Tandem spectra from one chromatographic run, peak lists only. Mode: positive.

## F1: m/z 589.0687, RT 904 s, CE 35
strong (>30%): 409.060 427.083
medium (5-30%): 276.894 306.964 318.989 336.844 367.021 390.992 397.073 570.862
weak (<5%): 289.170 303.029 372.986 499.015

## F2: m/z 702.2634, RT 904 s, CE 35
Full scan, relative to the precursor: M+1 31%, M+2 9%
strong (>30%): 513.185 520.996 537.177 685.115
medium (5-30%): 419.189 493.106 507.124 511.218 533.061 551.030 568.616 569.313 612.969 635.637

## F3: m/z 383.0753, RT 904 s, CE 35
strong (>30%): 253.039 365.045
medium (5-30%): 163.037 181.114 202.967 216.992 220.995 235.051 277.055 287.084 293.110 307.072 321.028 347.031

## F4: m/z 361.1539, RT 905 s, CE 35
strong (>30%): 324.993 343.176
medium (5-30%): 163.037 199.191 210.776 212.879 270.970 272.065 289.272 299.265 317.259 323.751 326.058 344.112

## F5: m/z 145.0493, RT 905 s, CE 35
strong (>30%): 126.938
medium (5-30%): 98.917
weak (<5%): 84.948

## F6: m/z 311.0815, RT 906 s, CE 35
strong (>30%): 181.004
medium (5-30%): 162.943 235.070 292.991
weak (<5%): 116.983 144.998 247.095 269.943 275.063

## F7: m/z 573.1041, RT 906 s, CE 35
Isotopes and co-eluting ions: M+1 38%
strong (>30%): 381.050 555.126
medium (5-30%): 200.989 260.915 276.860 320.918 362.974 393.086 397.190 399.096 411.113 439.067 505.701 537.068

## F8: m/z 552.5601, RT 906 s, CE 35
strong (>30%): 371.081 372.140 414.067 418.948 455.803 485.101 533.932 535.253
medium (5-30%): 324.980 361.210 390.252 407.023 453.982 493.038

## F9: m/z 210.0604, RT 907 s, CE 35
strong (>30%): 192.960
medium (5-30%): 174.841

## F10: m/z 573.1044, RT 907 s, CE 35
strong (>30%): 381.054 554.958
medium (5-30%): 237.074 320.836 374.879 393.097 397.198 398.974 410.996 439.051 537.188
weak (<5%): 336.973 364.953 367.205

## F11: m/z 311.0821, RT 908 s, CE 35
strong (>30%): 180.965
medium (5-30%): 162.948 235.088 293.054
weak (<5%): 116.965 144.927 188.945 217.001 270.006 275.119

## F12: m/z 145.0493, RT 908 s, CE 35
strong (>30%): 126.874
medium (5-30%): 98.951
weak (<5%): 84.972

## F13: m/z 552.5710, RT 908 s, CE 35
strong (>30%): 331.063 336.255 342.921 372.933 391.284 418.463 420.188 437.972 441.500 455.012 457.089 485.478 508.171 535.299

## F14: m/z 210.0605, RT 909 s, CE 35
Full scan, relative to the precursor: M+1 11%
strong (>30%): 192.960
medium (5-30%): 175.004

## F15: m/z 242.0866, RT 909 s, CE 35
strong (>30%): 196.036 197.040 223.919
medium (5-30%): 83.954 85.101 128.145 129.000 145.018 170.049 189.109 195.244 198.115 206.130 224.948

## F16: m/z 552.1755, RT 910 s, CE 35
strong (>30%): 255.071 359.835 389.007 417.810 429.115 429.976 447.678 451.278 484.857 492.990 508.202 533.740 534.356
medium (5-30%): 390.228

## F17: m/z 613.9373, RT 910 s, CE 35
strong (>30%): 270.885 312.156 360.893 362.184 420.284 422.060 432.005 440.191 478.841 570.284
medium (5-30%): 237.038 419.365 468.306 595.897

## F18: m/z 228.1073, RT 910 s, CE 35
strong (>30%): 181.912 193.000 210.003
medium (5-30%): 84.066 84.955 111.924 165.915 168.985 184.027 191.970 200.060 211.070 218.924
weak (<5%): 101.994

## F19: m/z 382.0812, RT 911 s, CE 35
strong (>30%): 364.104
medium (5-30%): 201.135 202.064 218.997 220.027 234.228 252.020 276.099 319.325 320.027 335.837 338.094 346.132
weak (<5%): 216.032

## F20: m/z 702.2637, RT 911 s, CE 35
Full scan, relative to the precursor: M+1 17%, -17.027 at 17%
strong (>30%): 512.418 535.429 536.213 685.060
medium (5-30%): 447.037 465.544 485.112 511.334 513.286 538.868 611.842
weak (<5%): 570.279 604.197

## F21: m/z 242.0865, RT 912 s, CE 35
strong (>30%): 196.085 197.088 223.967
medium (5-30%): 83.966 84.975 128.008 128.948 145.101 188.914 207.112 214.192 224.828
weak (<5%): 98.038 143.957

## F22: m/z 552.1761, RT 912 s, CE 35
strong (>30%): 416.262 419.259 422.058 454.102 505.998 533.656
medium (5-30%): 189.154 296.350 351.174 360.171 391.715 417.195 435.105 548.181

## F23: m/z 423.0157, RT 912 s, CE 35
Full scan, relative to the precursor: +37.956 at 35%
strong (>30%): 379.068 405.039
medium (5-30%): 261.226 317.017 332.654 361.049 363.039 391.136
weak (<5%): 185.050 231.019 307.130 315.243 376.907 387.296

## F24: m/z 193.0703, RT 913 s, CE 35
strong (>30%): 146.925 156.881 174.859
medium (5-30%): 128.928 164.964
weak (<5%): 86.972 95.042 100.951 120.967 137.105 138.956 151.060 163.069

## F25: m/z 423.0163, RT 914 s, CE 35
strong (>30%): 379.158 405.034
medium (5-30%): 231.102 260.972 317.107 333.197 334.935 359.045 360.887 362.978 377.022 404.338
weak (<5%): 147.071 319.043

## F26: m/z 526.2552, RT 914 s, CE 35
strong (>30%): 365.321 428.010
medium (5-30%): 238.239 247.207 259.245 347.112 354.433 381.220 388.407 392.132 436.227 482.251 507.966 508.945

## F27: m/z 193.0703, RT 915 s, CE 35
strong (>30%): 146.984 156.949 174.905
medium (5-30%): 128.970 164.995
weak (<5%): 86.996 116.949 118.982 120.871 123.018 135.000 138.939 151.133 163.107

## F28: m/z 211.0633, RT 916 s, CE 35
strong (>30%): 193.025
medium (5-30%): 104.932 193.924
weak (<5%): 86.963 120.954 122.963 138.944 147.025 165.090

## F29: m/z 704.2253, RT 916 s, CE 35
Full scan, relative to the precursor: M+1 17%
strong (>30%): 364.772 520.903
medium (5-30%): 218.886 269.117 286.993 299.192 328.920 347.021 414.876 450.523 512.178 650.979 668.278 668.975

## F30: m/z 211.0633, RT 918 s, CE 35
strong (>30%): 192.986
medium (5-30%): 104.893 193.981
weak (<5%): 86.965 120.976 122.965 138.904 146.981 165.087 174.974

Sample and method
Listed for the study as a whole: Petroselinum crispum, blank sample
Acquired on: LTQ-FT (Thermo Fisher Scientific)
Sample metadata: tissue: shoot; cultivar: Paramount; treatment: greenhouse grown, 15N labeled; organism: Petroselinum crispum
Data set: LC-MS analysis of parsley
Repository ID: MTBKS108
